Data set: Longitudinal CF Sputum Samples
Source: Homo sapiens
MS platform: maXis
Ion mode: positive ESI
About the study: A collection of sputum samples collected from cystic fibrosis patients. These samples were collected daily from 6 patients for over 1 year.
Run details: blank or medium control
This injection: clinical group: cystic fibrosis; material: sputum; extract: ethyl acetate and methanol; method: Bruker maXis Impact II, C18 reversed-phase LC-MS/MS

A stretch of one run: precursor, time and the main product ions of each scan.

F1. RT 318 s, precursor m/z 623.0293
m/z (Th)	86.092	119.076	175.000	184.078	274.927	325.170	331.014	331.957	332.963	349.173	351.955	353.949	377.953	390.260	403.049	418.754	455.991	457.987	458.769	475.980	477.986	487.216	540.005	541.002	558.007	574.807	591.616	623.030
RelativeIntensity	143	167	130	130	121	125	125	169	133	141	246	144	125	136	205	182	131	128	116	262	266	118	999	195	192	151	146	573

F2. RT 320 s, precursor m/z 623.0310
m/z (Th)	93.042	101.067	129.104	136.072	145.062	156.945	161.054	216.104	242.875	271.923	304.958	312.018	315.130	364.967	373.966	390.213	413.970	415.959	424.200	452.212	455.985	477.988	505.001	513.092	540.004	541.008	558.013	623.033
RelativeIntensity	114	145	129	100	113	119	106	141	103	137	131	121	160	98	103	106	110	99	116	138	167	120	145	110	414	98	293	999

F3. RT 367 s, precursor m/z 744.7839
m/z (Th)	80.945	125.004	129.121	130.104	136.074	146.984	184.073	185.082	217.088	295.257	356.233	398.225	419.195	491.783	497.250	540.889	568.810	569.318	601.514	603.524	604.541	605.547	606.561	607.567	688.401	710.430	714.221	742.573
RelativeIntensity	45	50	41	39	51	51	999	72	40	40	45	41	45	51	38	47	56	37	41	93	90	296	70	74	55	37	48	84

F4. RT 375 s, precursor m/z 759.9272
m/z (Th)	87.052	120.077	136.072	137.127	167.034	184.071	185.074	197.125	203.107	264.263	275.090	292.095	317.094	364.259	418.312	440.199	451.228	554.952	577.526	578.510	581.073	608.805	615.551	661.546	665.397	685.922	716.166	728.962
RelativeIntensity	59	59	74	83	84	999	139	77	73	74	78	95	62	61	61	59	58	83	137	94	60	94	62	80	64	80	77	67

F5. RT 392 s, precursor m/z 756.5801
m/z (Th)	86.093	102.044	121.026	123.042	126.054	177.101	184.072	191.131	257.248	274.091	313.285	316.233	327.216	335.324	339.289	355.233	358.308	362.277	391.220	391.340	486.268	493.273	540.595	613.536	616.568	636.379	676.338	715.788
RelativeIntensity	69	66	62	62	70	60	999	70	64	102	69	67	63	59	200	72	62	147	60	61	70	77	60	60	99	60	77	78

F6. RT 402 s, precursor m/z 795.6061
m/z (Th)	111.113	121.099	164.007	184.072	185.080	195.001	197.047	291.715	295.196	339.296	340.285	340.917	343.323	352.277	353.276	400.749	459.244	542.252	605.549	606.549	607.558	608.558	609.558	655.560	656.555	668.258	669.187	693.396
RelativeIntensity	109	59	77	999	80	84	81	62	70	85	76	61	53	56	55	53	55	52	307	907	563	70	78	74	77	57	53	53

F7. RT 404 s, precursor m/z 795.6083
m/z (Th)	86.093	118.086	123.117	151.155	184.071	185.076	186.074	199.178	233.163	247.237	265.257	267.273	339.286	340.298	341.305	366.133	425.025	605.550	606.551	607.553	608.526	611.531	646.020	653.623	655.570	656.578	735.548	795.601
RelativeIntensity	47	42	50	42	999	82	33	29	61	31	61	29	84	35	55	34	30	67	487	282	46	36	32	34	37	49	29	52

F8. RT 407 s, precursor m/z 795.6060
m/z (Th)	95.086	120.074	146.130	184.073	185.076	185.100	265.248	268.267	274.272	304.161	326.195	339.289	340.315	353.290	378.055	410.292	487.741	576.803	605.550	606.549	607.556	608.554	656.602	658.354	659.605	725.818	753.733	755.423
RelativeIntensity	46	34	32	999	50	33	45	30	30	36	34	31	38	42	29	38	32	33	122	396	263	66	30	30	33	30	48	32

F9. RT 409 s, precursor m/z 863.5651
m/z (Th)	111.116	120.079	138.137	150.132	259.083	263.240	264.259	265.253	319.272	345.172	385.328	393.329	490.351	535.496	579.970	587.315	601.515	602.422	602.540	603.534	604.544	605.542	606.557	667.195	723.665	766.513	775.024	792.463
RelativeIntensity	80	133	63	71	60	66	86	107	96	70	62	67	58	60	66	71	213	60	59	999	186	302	224	59	100	59	59	93

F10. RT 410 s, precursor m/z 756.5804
m/z (Th)	133.102	137.095	164.006	179.146	184.072	186.088	259.078	264.266	264.296	273.256	274.094	337.270	339.288	362.285	363.283	364.290	365.308	389.297	390.303	392.293	393.338	416.293	454.302	481.325	613.549	614.559	617.586	619.381
RelativeIntensity	51	63	51	46	999	75	45	53	50	45	86	209	255	54	85	77	46	49	45	53	62	48	45	45	141	78	62	58

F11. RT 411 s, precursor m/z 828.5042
m/z (Th)	129.101	184.072	185.073	264.267	265.246	265.274	300.046	335.324	361.271	428.117	456.205	475.202	477.222	525.221	539.318	546.289	578.677	605.549	648.374	730.258	741.489	744.107	767.512	768.495	786.464	817.481	825.994	826.662
RelativeIntensity	101	999	85	76	82	68	90	98	67	77	71	123	66	77	67	92	93	68	76	69	200	70	93	97	92	107	111	112

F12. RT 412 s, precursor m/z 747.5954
m/z (Th)	133.099	184.072	185.076	203.178	361.272	387.291	390.273	603.536	604.538	605.551	606.549	607.560	703.466
RelativeIntensity	23	999	46	24	161	35	23	64	20	257	88	42	24
